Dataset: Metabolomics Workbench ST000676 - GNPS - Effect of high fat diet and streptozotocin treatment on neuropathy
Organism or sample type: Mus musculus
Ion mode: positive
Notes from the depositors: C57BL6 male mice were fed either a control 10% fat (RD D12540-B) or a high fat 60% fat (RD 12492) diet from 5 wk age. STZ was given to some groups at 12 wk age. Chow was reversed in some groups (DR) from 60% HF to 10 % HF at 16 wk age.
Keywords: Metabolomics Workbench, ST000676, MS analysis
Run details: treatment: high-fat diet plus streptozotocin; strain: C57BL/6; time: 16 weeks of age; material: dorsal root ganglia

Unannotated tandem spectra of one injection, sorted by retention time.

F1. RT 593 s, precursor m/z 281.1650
65.039:1 93.034:1 121.029:3 122.031:4 123.034:4 149.023:57 150.026:67 151.028:100 205.083:4 206.086:5 207.090:16 281.163:19

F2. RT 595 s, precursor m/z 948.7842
265.253:1 339.287:1 449.357:2 465.392:2 491.368:2 493.385:14 503.408:7 504.416:1 505.425:3 507.371:2 509.383:2 533.424:1 601.519:5 602.521:1 603.529:15 679.570:1 679.596:1 761.623:1 761.657:2 763.665:6 785.656:4 790.650:1 791.664:1 792.670:5 802.704:1 803.694:8 848.701:1 948.786:100

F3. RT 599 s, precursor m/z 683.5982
115.019:4 143.016:17 161.025:3 413.307:36 413.331:1 431.328:1 610.387:1 623.321:3 666.440:8 666.478:8 683.605:100

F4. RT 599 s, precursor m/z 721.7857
59.065:2 88.107:1 102.128:21 118.125:8 214.158:8 284.299:2 397.276:5 451.222:5 508.584:26 509.578:3 509.586:8 580.551:6 606.524:3 606.546:39 606.579:6 606.590:10 620.669:100 620.705:12 634.659:10 634.699:16 639.489:7 639.515:10 704.729:7 704.777:3

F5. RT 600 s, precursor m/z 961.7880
59.064:3 509.584:1 599.489:1 599.525:1 874.877:1 876.711:32 901.669:1 901.721:6 901.749:2 901.791:1 903.699:1 903.730:3 903.766:1 917.667:1 917.729:1 926.747:1 926.787:2 944.784:1 944.812:1 961.799:100

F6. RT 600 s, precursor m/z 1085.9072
508.581:32 604.641:1 649.636:1 668.618:1 981.687:1 1049.926:1 1050.877:3 1050.919:6 1050.958:2 1068.931:12 1085.913:100

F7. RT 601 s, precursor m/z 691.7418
88.113:6 301.139:10 394.405:2 413.266:34 576.651:3 604.639:100 633.686:1 691.745:42

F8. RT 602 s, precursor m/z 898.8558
245.226:1 261.220:3 262.225:3 263.235:3 264.238:3 265.248:1 337.274:2 338.275:2 339.286:2 340.293:1 508.580:28 551.502:1 573.486:1 574.493:2 575.496:2 597.486:11 598.491:34 599.498:62 600.506:92 601.510:100 602.522:35 603.524:38 626.522:2 627.528:2 863.738:11 880.748:3 881.749:99 895.892:4

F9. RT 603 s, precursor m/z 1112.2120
264.263:4 508.580:100 533.593:3 630.625:10 631.631:10 648.614:3 648.650:3 650.600:1 650.661:3 668.638:6 1053.914:3 1076.902:30 1076.960:30 1094.916:11 1094.950:45 1112.213:21

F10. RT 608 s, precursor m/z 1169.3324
59.070:3 534.585:8 534.619:4 535.609:4 853.716:3 877.725:4 1169.340:100

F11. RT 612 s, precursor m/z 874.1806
239.236:1 245.226:1 261.221:2 263.237:4 264.240:2 265.251:1 313.274:2 337.274:2 339.288:1 573.488:26 574.492:48 575.503:61 576.506:100 577.515:12 578.523:12 599.503:33 600.507:69 601.518:23 602.522:45 603.530:3 604.537:2 838.736:5 856.747:43 857.749:4 870.980:2

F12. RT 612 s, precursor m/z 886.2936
576.507:1 580.831:4 581.832:50 582.831:4 599.508:1 600.500:1 612.854:1 612.893:2 613.893:25 614.898:3 621.485:1 868.724:1 869.767:1 877.724:5 886.297:100

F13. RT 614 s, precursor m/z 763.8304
116.143:92 184.073:52 185.075:2 578.530:4 648.699:44 648.761:3 662.707:4 676.715:23 676.745:8 745.766:8 746.786:12 763.839:100

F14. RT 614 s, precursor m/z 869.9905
184.067:71 208.002:41 287.229:65 549.497:22 684.611:100 685.596:75 853.689:84

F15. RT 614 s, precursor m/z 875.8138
262.223:3 263.234:3 573.482:6 574.486:25 575.496:63 576.499:93 577.510:100 578.514:98 579.521:24 580.528:17 599.500:6 600.501:36 601.510:66 602.515:81 603.522:26 604.527:25 690.646:35 840.736:8 857.746:3 858.754:84

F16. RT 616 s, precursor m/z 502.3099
85.100:2 88.114:31 133.088:5 247.209:11 291.247:16 359.202:84 361.255:9 361.285:9 485.322:25 485.355:100

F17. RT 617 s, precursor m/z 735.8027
88.113:6 184.071:4 284.304:1 634.685:5 646.638:2 648.695:100 677.721:1 735.808:51

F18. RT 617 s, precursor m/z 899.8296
261.221:4 262.224:2 263.237:4 264.240:2 265.253:2 337.273:2 339.288:4 340.292:2 550.489:2 574.491:2 575.501:6 576.508:10 577.517:3 578.521:5 597.488:5 598.490:10 599.503:59 600.506:93 601.518:66 602.521:100 603.535:21 604.537:40 625.518:6 626.522:12 628.538:4 864.755:12 882.762:86 896.923:5

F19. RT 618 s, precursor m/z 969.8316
88.113:100 89.072:6 89.115:11 903.746:35

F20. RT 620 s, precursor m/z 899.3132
203.179:3 263.237:3 265.251:3 269.228:4 287.236:7 313.274:6 337.274:3 339.289:7 551.504:6 552.513:2 575.503:9 576.507:2 577.518:76 578.523:31 597.485:3 599.503:88 600.507:40 601.518:100 602.521:40 603.536:16 604.540:6 625.518:30 626.519:14 863.749:3 864.752:3 881.753:38 882.760:29 899.302:9

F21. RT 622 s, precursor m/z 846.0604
184.073:83 536.620:47 548.476:72 549.485:100 572.491:33 573.470:45 573.483:25 574.460:65 574.515:33 575.490:88 575.526:25 661.593:34 661.619:57 661.647:44

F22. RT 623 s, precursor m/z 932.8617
74.097:1 102.128:18 575.499:1 929.828:1 932.853:100

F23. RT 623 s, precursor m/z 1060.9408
169.960:1 184.075:3 186.107:1 186.998:2 203.110:1 204.026:1 264.261:2 575.488:1 575.515:3 577.524:3 588.598:1 601.504:1 614.620:1 874.761:4 874.798:17 876.790:1 880.740:4 1026.693:6 1026.723:3 1043.718:2 1043.750:1 1060.951:100

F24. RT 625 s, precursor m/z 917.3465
610.883:1 610.928:1 611.878:22 612.884:97 613.890:77 614.895:14 615.900:1 914.407:3 917.343:100

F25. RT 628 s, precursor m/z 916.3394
610.872:6 611.879:56 612.886:51 613.891:21 614.894:2 913.414:1 916.338:100

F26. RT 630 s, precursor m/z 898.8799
265.252:2 337.271:2 339.289:2 551.500:5 575.506:3 577.521:17 597.486:2 599.506:78 601.519:100 603.534:12 625.522:9 627.557:2 863.736:3 881.759:39

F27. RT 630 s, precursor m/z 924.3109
293.225:1 311.237:1 313.268:1 577.518:2 579.535:14 603.532:2 614.901:1 623.500:4 625.522:1 651.540:4 905.772:1 907.765:3 924.310:100

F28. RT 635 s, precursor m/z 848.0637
163.141:4 547.445:6 547.488:13 548.483:23 549.475:50 549.502:10 550.486:7 550.505:47 551.480:5 551.515:7 573.482:3 574.483:23 574.523:18 575.487:16 575.514:100 576.499:40 576.526:10 577.516:36 603.547:3 662.582:11 662.622:23 760.808:13 760.834:13 830.724:18

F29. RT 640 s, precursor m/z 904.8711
263.236:1 265.252:2 266.256:2 339.291:1 340.292:1 576.509:2 577.514:2 578.522:2 579.527:2 601.519:10 602.524:32 603.531:61 604.538:92 605.542:100 606.554:28 607.557:30 630.556:3 631.561:4 869.787:2 887.800:18 901.940:3

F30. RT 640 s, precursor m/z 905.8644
578.522:2 601.519:4 602.522:16 603.528:39 604.538:72 605.543:100 606.546:88 607.559:25 608.561:18 631.566:2 632.568:2 870.794:2 888.799:15 902.932:2
